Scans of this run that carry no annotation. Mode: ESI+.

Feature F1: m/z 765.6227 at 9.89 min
765.6251	999
283.2663	27
763.5101	16
476.2625	12
750.9766	11
761.6534	9
311.2982	9
151.0755	8
511.3929	8
135.1148	8
284.2595	8
543.3925	7
310.2905	7
345.2894	7
763.6215	7
436.2132	6
367.3407	6
481.3488	6
730.1798	6
755.9247	6
751.0249	6
763.6642	6

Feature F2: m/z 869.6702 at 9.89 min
869.6716	999
867.6911	84
592.2699	44
593.2784	37
445.1960	36
533.2538	35
613.4246	33
866.7286	27
459.2160	26
594.2692	25
865.7380	23
431.1843	19
285.2758	15
284.2678	15
283.2608	13
446.2429	13
810.3943	13
485.2380	13
534.2784	12
505.2463	12
520.2350	12
866.6642	12

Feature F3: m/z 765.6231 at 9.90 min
765.6268	999
481.3500	18
283.2628	13
763.5144	11
762.5590	9
312.3129	9
463.3191	9
719.5010	8
95.0870	8
764.1132	7
762.6541	7
119.0904	7
99.0832	6
173.1514	6
477.3953	6
645.1851	6
134.0893	6
423.3718	6
511.4008	6
763.1968	6
167.0708	6
647.5803	6

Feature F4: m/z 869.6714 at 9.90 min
869.6737	999
867.7007	121
533.2524	71
593.2794	54
534.2675	45
592.2770	44
461.2524	31
460.2253	30
594.2830	29
532.2359	27
312.3019	20
866.7408	19
431.1943	19
309.2812	18
89.0611	17
595.2958	16
867.3155	16
458.2342	16
283.2615	15
417.2058	15
476.2731	15
641.2473	14

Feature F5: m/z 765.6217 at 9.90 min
765.6229	999
283.2623	12
284.2662	11
311.2908	11
177.1123	8
312.3020	8
510.3804	7
762.5205	7
316.2664	7
117.0807	6
488.3321	6
527.3924	6
167.0703	6
115.1146	6
669.5885	6
763.5349	5
89.0619	5
172.0759	5
230.2760	5
630.9044	5
762.4777	5

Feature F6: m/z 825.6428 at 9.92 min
825.6446	999
284.2635	37
283.2621	30
569.3844	11
821.6765	11
314.1647	9
787.9837	9
822.7096	8
311.2910	8
823.6985	8
123.1154	7
632.8382	7
805.6547	7
212.2397	7
312.2903	7
795.2253	7
372.2347	6
293.2333	6
805.5222	6
547.4180	5

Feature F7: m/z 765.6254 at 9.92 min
765.6234	999
311.2943	29
763.5150	23
284.2615	20
283.2600	15
228.1901	14
119.0829	12
239.1505	12
291.2029	12
763.6277	11
81.0727	10
481.3675	10
161.1345	9
169.0947	9
570.4776	9
283.2853	9
160.9000	9
707.4759	8
510.3737	8
183.1783	7
396.3112	7
756.1031	7

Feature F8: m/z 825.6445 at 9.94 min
825.6450	999
283.2646	26
284.2640	19
821.6982	13
823.6617	12
822.6898	11
311.2984	6

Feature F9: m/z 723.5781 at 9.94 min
723.5723	999
335.1667	168
389.2110	160
457.2766	135
601.4648	129
401.2106	58
721.4978	55
375.1957	53
223.1080	52
250.0982	48
336.1705	48
583.4056	46
337.1877	44
307.2647	40
589.4662	39
378.2180	38
667.5074	37
305.1571	36
310.1953	36
602.4639	36
720.4619	35
349.1835	35

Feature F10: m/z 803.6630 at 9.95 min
283.2631	999
311.2939	250
284.2670	205
255.2331	165
312.2934	36

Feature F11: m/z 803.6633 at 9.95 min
283.2636	999
284.2668	200
255.2327	134
311.2954	111
312.2962	24
256.2363	21

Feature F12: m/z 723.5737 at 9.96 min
723.5721	999
335.1625	260
457.2751	187
389.2129	111
337.1768	71
458.2735	63
336.1668	50
293.1175	47
589.4644	42
602.4667	41
377.2118	40
401.2022	40
601.4510	30
362.2263	29
123.1190	29
602.5084	29
401.2361	28
303.1401	27
402.2195	27
295.1709	26
251.1062	26
360.1709	26

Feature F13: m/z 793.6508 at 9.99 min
793.6541	999
791.6356	31
311.2986	20
791.5452	13
312.2901	12
117.0891	11
198.0796	10
87.0413	10
789.6398	9
531.8000	8
788.9374	8
175.1345	7
509.3810	7
157.1025	6
219.0318	6
309.2724	6
679.5382	6
354.2017	6
119.0831	5
507.3351	5
214.1435	5

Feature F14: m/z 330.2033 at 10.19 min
165.1147	999
207.1217	724
124.0859	410
148.0882	317
208.1217	233
166.0952	220
93.0704	181
111.1230	165
308.9058	133
216.0471	120
330.2039	120
230.1336	110
312.0684	110
149.1310	100
269.1502	94
228.1983	91
125.0911	78
200.8948	71
255.8002	71
328.2121	68
302.1399	58
201.8820	52

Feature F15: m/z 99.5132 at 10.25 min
97.0103	999
88.0056	207
98.0078	130
96.0126	85
87.0053	38
78.9993	32

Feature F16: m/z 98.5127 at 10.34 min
87.0057	999
96.0102	753
97.0096	325
95.0103	122
84.0049	51
86.0588	50
86.0082	49
88.0072	49
92.9488	46
82.0023	42
90.9463	38

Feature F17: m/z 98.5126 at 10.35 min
96.0095	999
87.0056	523
86.0063	178
97.0071	129
95.0118	118
90.9480	116
88.0229	65
79.0182	63
84.0069	61

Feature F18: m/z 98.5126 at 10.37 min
96.0106	999
87.0049	743
95.0133	200
86.0088	188
77.9993	186
90.9461	102
74.9546	53
95.0545	28

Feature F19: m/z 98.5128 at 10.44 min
87.0055	999
96.0092	376
90.9472	100
88.0092	98
85.9865	72
86.0056	64
74.9522	44

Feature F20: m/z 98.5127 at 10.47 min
96.0099	999
87.0036	429
78.0020	273
86.0357	98
95.0136	86
87.0399	76
97.0110	74
90.9466	66

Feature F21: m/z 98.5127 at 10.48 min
87.0046	999
96.0097	703
86.0074	157
90.9479	100
93.9266	21

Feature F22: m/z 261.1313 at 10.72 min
261.1299	999
254.8824	261
236.9073	106
79.0558	93
223.9161	90
229.1431	90
131.9881	85
214.9306	85
234.9062	85
219.9481	83
222.9055	80
258.9674	75
242.8800	72
175.9940	59
132.0618	31

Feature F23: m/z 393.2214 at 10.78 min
347.1882	999
365.1942	537
329.1712	290
149.0267	226
393.2229	196
281.1736	193
179.0536	187
349.1926	181
350.3502	157
221.1104	154
353.7589	151
381.8383	151
366.2001	145
106.9461	142
155.9883	139
246.9027	133
331.1819	130
336.1732	127
150.0192	124
298.1209	124
356.8126	124
165.0380	121

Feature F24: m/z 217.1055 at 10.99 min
217.1059	999
192.9601	210
167.9483	180
84.9612	168
146.9691	168
175.9690	165
153.9375	149
182.0454	149
97.9690	145
135.1140	119
199.1894	119
138.0245	103
198.1814	92
131.9299	84
114.9861	80
183.0283	54

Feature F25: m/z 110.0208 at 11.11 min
87.0037	999
96.0089	818
105.0146	367
90.9494	329
86.0073	169
99.9471	169
82.9982	126
96.1254	101
95.0084	51

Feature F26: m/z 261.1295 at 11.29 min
261.1304	999
93.0688	122
117.9974	91
128.9876	88
230.0424	88
136.9230	75
206.0161	65
256.9468	65
133.9664	57
237.9042	57
228.8841	44

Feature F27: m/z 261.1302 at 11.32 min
261.1337	999
168.9547	100
140.1078	93
237.0349	69
167.0950	62
169.9994	57
210.0264	57
239.0849	55
184.9595	52
213.9909	48
257.9675	31

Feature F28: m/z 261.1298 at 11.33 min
261.1295	999
189.0996	122
134.9764	75
128.1083	67
126.9834	62
236.1605	60
236.9993	60
236.9704	50
259.1089	50
237.9706	35

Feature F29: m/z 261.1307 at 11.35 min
261.1283	999
214.9402	147
259.1129	144
200.1281	121
244.1734	88
227.8866	78
257.8947	78
113.9603	75
254.9479	52

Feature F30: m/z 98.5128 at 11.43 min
96.0101	999
87.0051	769
74.9533	128
95.0129	128
96.1236	110

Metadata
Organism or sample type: Homo sapiens
MS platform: maXis
Sample: extract: 90% ethanol; method: RP C18 LC-MS/MS positive, maXis qTOF; material: feces (swab extract)
Data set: AMG 500 antibiotics 09222016
